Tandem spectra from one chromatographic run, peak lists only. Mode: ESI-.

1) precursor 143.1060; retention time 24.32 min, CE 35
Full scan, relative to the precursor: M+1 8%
73.028 4
76.063 4
78.998 12
99.043 15
143.106 100

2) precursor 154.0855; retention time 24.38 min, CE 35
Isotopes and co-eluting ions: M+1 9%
110.060 7
120.847 6
131.118 6
154.086 100

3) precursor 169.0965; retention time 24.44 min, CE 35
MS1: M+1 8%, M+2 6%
66.033 2
71.012 6
76.909 2
76.964 2
82.028 3
125.095 4
140.070 3
169.096 100

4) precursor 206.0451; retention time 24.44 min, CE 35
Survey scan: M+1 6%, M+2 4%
79.956 7
166.053 100

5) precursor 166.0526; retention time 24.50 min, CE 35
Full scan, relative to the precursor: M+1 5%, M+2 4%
68.994 6
79.956 35
80.964 3
166.053 100

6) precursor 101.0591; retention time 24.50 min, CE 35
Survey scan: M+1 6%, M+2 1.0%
56.994 77
60.992 46
61.987 2
73.028 4
99.041 4
101.059 100

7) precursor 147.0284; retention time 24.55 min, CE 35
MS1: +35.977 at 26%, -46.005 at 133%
59.012 43
92.907 66
147.028 100

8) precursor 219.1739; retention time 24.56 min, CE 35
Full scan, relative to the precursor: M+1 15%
219.090 1
219.114 1
219.174 100
219.210 1
219.249 1
219.271 1

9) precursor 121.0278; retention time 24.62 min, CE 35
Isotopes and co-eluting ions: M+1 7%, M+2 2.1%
57.052 3
93.033 16
94.991 15
103.973 4
121.028 100

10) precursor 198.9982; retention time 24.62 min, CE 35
58.992 21
68.994 29
128.995 100
146.986 15
155.106 2
180.942 5

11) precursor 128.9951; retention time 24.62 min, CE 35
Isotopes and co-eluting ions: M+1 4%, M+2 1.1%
58.992 85
68.994 72
85.028 13
111.044 4
128.995 100

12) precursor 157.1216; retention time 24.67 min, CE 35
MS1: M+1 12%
113.059 14
157.122 100

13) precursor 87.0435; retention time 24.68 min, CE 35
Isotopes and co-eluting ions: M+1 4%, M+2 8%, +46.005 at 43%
52.112 2
53.812 2
59.168 3
64.407 2
87.043 100

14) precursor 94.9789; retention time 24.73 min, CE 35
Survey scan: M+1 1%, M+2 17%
76.968 100
94.979 85

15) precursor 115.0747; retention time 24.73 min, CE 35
59.012 6
68.994 17
71.012 100
71.049 12
77.001 4
87.055 4
88.915 5
103.883 4
115.075 64

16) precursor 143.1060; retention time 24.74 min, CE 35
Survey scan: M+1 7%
59.012 4
68.963 3
78.998 14
99.043 14
118.977 3
125.059 4
143.106 100

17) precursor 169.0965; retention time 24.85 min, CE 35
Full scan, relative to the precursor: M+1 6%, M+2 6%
68.012 2
71.012 7
125.096 4
140.069 3
169.096 100

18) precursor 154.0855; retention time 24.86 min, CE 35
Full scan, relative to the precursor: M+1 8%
69.054 5
85.003 6
94.910 5
121.108 5
154.086 100

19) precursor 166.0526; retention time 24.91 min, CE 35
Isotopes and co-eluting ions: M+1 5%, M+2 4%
68.994 5
79.956 35
80.963 3
122.966 1
166.053 100

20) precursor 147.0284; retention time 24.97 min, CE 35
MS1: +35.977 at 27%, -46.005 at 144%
53.014 60
59.012 82
64.031 77
66.096 68
69.975 60
85.028 87
147.028 100

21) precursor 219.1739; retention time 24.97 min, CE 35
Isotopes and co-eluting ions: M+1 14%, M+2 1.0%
219.078 1
219.115 1
219.138 1
219.174 100
219.220 1
219.258 1

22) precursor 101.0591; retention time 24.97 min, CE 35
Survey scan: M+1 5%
56.994 79
60.992 44
61.987 2
73.028 3
99.041 3
101.059 100

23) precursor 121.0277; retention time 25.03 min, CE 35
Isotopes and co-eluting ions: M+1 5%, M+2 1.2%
59.894 4
64.940 4
79.956 10
93.033 17
94.991 13
121.028 100

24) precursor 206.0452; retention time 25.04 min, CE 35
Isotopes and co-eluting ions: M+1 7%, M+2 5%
79.956 9
166.053 100

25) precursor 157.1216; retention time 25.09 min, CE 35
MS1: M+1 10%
71.920 3
88.050 3
94.094 3
113.059 16
114.116 3
143.125 3
157.122 100

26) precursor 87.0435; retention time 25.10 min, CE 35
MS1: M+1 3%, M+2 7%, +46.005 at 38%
50.302 2
59.417 2
59.730 2
61.837 3
63.478 3
77.142 3
87.043 100

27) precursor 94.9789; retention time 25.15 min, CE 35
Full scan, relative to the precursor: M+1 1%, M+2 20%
76.968 100
94.979 78

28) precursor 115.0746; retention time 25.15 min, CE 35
57.028 4
59.012 7
68.936 3
68.994 22
71.012 100
71.049 19
72.044 6
76.008 5
115.075 74

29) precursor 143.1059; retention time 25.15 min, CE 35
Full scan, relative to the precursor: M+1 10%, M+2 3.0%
73.028 4
78.998 12
99.043 22
143.106 100

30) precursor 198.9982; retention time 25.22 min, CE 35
58.992 18
68.994 29
128.995 100
146.986 15
155.107 2
180.942 3

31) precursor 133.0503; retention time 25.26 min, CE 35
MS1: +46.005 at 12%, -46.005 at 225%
132.135 8
132.928 16
133.050 100
133.064 14

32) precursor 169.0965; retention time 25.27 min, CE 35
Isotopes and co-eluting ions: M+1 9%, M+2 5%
68.012 2
71.012 7
98.022 2
125.095 5
162.109 2
169.096 100

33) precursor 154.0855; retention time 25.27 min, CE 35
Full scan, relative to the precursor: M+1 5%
58.083 6
68.932 5
74.999 6
85.028 8
126.091 5
127.024 6
154.086 100

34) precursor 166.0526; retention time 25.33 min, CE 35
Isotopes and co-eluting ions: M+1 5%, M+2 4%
68.994 5
79.956 33
80.964 2
122.966 1
166.053 100

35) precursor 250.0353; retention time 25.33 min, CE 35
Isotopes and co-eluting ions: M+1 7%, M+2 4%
166.053 100

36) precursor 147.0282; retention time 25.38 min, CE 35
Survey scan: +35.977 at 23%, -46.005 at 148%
57.385 42
62.142 45
63.229 45
94.505 44
112.965 50
125.451 64
147.027 100

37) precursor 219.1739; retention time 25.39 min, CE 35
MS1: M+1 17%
219.078 1
219.114 1
219.174 100
219.219 1
219.258 1

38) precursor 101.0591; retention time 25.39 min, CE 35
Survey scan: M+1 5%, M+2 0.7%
56.994 80
60.992 47
61.987 2
73.028 4
99.041 4
101.059 100

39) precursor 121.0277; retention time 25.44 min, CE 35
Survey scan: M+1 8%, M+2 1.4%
59.905 4
93.033 15
94.991 9
121.028 100

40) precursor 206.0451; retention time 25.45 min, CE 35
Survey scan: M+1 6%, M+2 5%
79.956 7
166.053 100

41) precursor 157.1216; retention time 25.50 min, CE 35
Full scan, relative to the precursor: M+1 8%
76.079 2
90.970 5
95.049 3
113.059 14
113.870 3
157.122 100

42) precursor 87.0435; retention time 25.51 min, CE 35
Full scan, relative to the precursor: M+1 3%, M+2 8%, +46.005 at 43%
51.057 2
56.424 2
87.043 100

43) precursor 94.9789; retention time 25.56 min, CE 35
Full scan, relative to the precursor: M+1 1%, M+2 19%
76.968 100
94.979 82

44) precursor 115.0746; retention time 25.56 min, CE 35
68.994 11
71.012 100
71.048 20
71.910 6
79.103 6
87.054 6
115.075 88

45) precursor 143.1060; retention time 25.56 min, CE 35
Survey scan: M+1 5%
78.999 13
99.043 23
99.080 7
143.106 100

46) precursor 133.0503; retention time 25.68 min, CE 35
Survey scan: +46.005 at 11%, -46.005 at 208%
80.964 8
133.051 100

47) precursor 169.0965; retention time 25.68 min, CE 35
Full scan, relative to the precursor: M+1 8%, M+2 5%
65.025 2
68.013 1
71.012 8
77.051 1
95.968 2
125.096 5
140.070 2
169.096 100

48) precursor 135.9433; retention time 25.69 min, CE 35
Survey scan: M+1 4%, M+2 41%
109.940 100
135.943 64

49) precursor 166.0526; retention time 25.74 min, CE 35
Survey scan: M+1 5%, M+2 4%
68.994 6
79.956 35
80.964 3
122.966 1
166.053 100

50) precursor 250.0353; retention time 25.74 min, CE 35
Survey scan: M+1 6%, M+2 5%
79.956 3
166.053 100

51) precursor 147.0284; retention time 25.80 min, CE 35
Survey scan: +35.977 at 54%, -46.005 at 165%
85.028 100
135.864 87

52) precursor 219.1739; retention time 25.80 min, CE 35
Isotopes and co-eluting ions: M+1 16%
219.079 1
219.114 1
219.174 100
219.258 1

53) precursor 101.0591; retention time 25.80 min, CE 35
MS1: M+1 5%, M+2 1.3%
56.994 92
57.033 2
60.992 50
61.987 3
99.041 4
101.059 100

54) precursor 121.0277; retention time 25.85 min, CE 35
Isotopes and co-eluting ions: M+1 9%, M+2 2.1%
86.971 4
93.033 17
94.992 7
121.028 100

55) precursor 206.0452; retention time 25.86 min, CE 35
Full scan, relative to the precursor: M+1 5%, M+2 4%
79.956 7
166.053 100

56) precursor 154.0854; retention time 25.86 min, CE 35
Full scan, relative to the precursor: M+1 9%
85.003 7
89.006 6
127.024 19
154.086 100

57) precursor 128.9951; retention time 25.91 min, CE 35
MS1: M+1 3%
58.992 71
68.994 71
81.957 3
85.028 15
128.995 100

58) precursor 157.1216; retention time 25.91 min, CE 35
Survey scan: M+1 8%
90.970 6
113.059 17
113.095 3
157.122 100

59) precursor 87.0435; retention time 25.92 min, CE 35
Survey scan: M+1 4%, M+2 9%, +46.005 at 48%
59.376 3
80.572 3
87.044 100

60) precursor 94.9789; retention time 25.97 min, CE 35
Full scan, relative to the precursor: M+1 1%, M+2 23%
76.968 100
94.979 79

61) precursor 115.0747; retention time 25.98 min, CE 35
59.012 9
64.894 5
68.994 11
71.012 100
71.049 19
72.015 6
74.023 8
115.075 73

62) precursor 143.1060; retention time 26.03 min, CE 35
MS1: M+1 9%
78.999 17
83.048 5
99.044 18
99.080 4
143.106 100

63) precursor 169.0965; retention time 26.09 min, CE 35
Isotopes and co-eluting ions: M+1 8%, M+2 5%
68.012 2
71.012 6
106.113 1
125.095 5
169.096 100

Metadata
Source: Mus musculus
Mass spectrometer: Thermo Q Exactive Orbitrap
Treatment: 13C-glucose infusion of dam for 3 hours
Health: normal pregnancy (euglycemic)
Genotype: wild type dam
Time: embryonic day 15
Material: fetal brain
Dataset: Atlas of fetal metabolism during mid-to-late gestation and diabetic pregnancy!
